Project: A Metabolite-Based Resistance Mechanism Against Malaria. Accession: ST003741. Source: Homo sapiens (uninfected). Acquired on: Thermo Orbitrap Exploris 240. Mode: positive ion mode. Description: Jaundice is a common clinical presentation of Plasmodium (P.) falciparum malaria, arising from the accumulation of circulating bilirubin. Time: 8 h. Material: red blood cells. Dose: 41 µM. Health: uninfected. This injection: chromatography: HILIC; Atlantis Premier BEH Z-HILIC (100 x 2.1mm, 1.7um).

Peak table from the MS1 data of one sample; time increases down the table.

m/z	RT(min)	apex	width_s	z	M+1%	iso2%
143.081	7.36	4.9e4	9	-	-	-
130.159	7.38	4.4e5	11	-	-	-
215.139	7.38	3.5e5	6	1	12	-
195.122	7.38	3.0e5	10	-	-	-
115.123	7.38	2.8e5	18	-	-	-
146.165	7.38	2.0e5	12	-	-	-
90.055	7.38	1.7e5	5	-	-	-
184.180	7.39	1.4e5	39	-	-	-
189.123	7.39	1.2e5	11	-	-	-
112.095	7.39	8.5e4	74	-	-	-
127.935	7.39	8.0e4	10	-	-	-
117.138	7.39	6.6e4	35	-	-	-
144.138	7.39	6.5e4	38	-	-	-
194.117	7.41	5.2e5	8	-	-	-
125.938	7.41	2.1e5	8	-	-	-
307.143	7.41	7.7e4	6	-	-	-
414.167	7.41	6.9e4	5	-	-	-
173.078	7.41	6.5e4	17	-	-	-
72.081	7.42	2.1e5	10	-	-	-
305.148	7.42	1.8e5	6	-	-	-
103.039	7.42	1.3e5	5	-	-	-
201.990	7.42	5.5e4	6	-	-	-
186.112	7.42	5.2e4	10	-	-	-
242.925	7.42	4.2e4	15	-	-	-
146.165	7.44	3.1e5	7	-	-	-
75.100	7.44	2.7e5	7	-	-	-
188.101	7.44	1.8e5	3	-	-	-
195.091	7.44	4.7e4	28	-	-	-
251.136	7.44	4.5e4	5	-	-	-
397.165	7.44	4.5e4	6	-	-	-
230.151	7.46	1.8e5	5	-	-	-
122.924	7.46	1.8e5	4	-	-	-
85.028	7.46	1.6e5	4	-	-	-
246.108	7.46	1.4e5	6	-	-	-
494.811	7.46	6.7e4	4	-	-	-
166.086	7.46	6.3e4	31	-	-	-
258.899	7.46	4.6e4	4	-	-	-
102.091	7.47	4.6e5	4	-	-	-
323.217	7.47	3.1e5	4	-	-	-
79.021	7.47	1.6e5	94	-	-	-
118.122	7.47	5.0e4	82	-	-	-
242.019	7.47	4.4e4	6	-	-	-
190.143	7.49	3.8e5	5	1	11	-
203.223	7.49	3.5e5	8	1	13	-
140.995	7.49	3.2e5	4	-	-	-
284.029	7.49	7.9e4	4	-	-	-
694.679	7.49	6.8e4	26	-	-	-
371.255	7.49	5.5e4	37	-	-	-
146.980	7.49	5.0e4	14	-	-	-
168.872	7.49	4.5e4	6	-	-	-
185.164	7.49	4.3e4	20	-	-	-
233.078	7.50	4.3e5	9	-	-	-
202.143	7.50	4.0e5	9	1	12	-
189.052	7.50	1.6e5	8	-	-	-
321.130	7.50	1.5e5	36	1	13	-
203.139	7.50	1.5e5	7	-	-	-
368.219	7.50	1.3e5	12	1	26	-
357.239	7.50	8.4e4	8	-	-	-
289.141	7.50	7.9e4	9	-	-	-
171.074	7.50	7.8e4	7	-	-	-
315.156	7.50	7.6e4	8	-	-	-
347.182	7.50	7.5e4	27	-	-	-
593.837	7.50	5.8e4	6	-	-	-
231.099	7.50	5.3e4	9	-	-	-
266.151	7.50	5.2e4	9	-	-	-
210.089	7.50	5.0e4	10	-	-	-
86.909	7.52	4.2e5	7	-	-	-
165.054	7.52	1.8e5	8	1	12	-
415.281	7.52	7.4e4	13	1	22	-
445.292	7.52	5.5e4	30	-	-	-
453.209	7.52	5.4e4	26	-	-	-
136.075	7.52	5.2e4	7	-	-	-
241.095	7.52	4.7e4	4	-	-	-
363.071	7.52	4.3e4	4	-	-	-
365.156	7.53	7.5e4	12	-	-	-
401.266	7.53	5.2e4	32	-	-	-
405.224	7.53	5.0e4	28	-	-	-
473.323	7.53	4.5e4	17	-	-	-
257.992	7.55	5.1e5	12	1	9	-
302.987	7.55	8.3e4	6	-	-	-
409.183	7.55	4.8e4	15	-	-	-
124.928	7.56	6.7e4	4	-	-	-
222.940	7.58	5.8e4	6	-	-	-
489.318	7.58	5.6e4	24	-	-	-
60.304	7.59	1.6e5	5	-	-	-
338.039	7.61	2.6e5	5	-	-	-
190.912	7.61	1.2e5	29	-	-	-
503.333	7.61	6.2e4	25	-	-	-
533.344	7.61	4.9e4	19	-	-	-
300.084	7.62	5.1e5	5	-	-	-
264.013	7.62	1.5e5	13	-	-	-
425.915	7.62	1.3e5	13	-	-	-
355.814	7.62	1.3e5	25	-	-	-
354.816	7.62	9.9e4	21	-	-	-
509.876	7.62	9.8e4	12	-	-	-
259.991	7.62	9.4e4	11	-	-	-
271.853	7.62	8.9e4	33	-	-	-
341.954	7.62	8.8e4	13	-	-	-
547.359	7.62	6.2e4	18	-	-	-
439.775	7.62	6.0e4	20	-	-	-
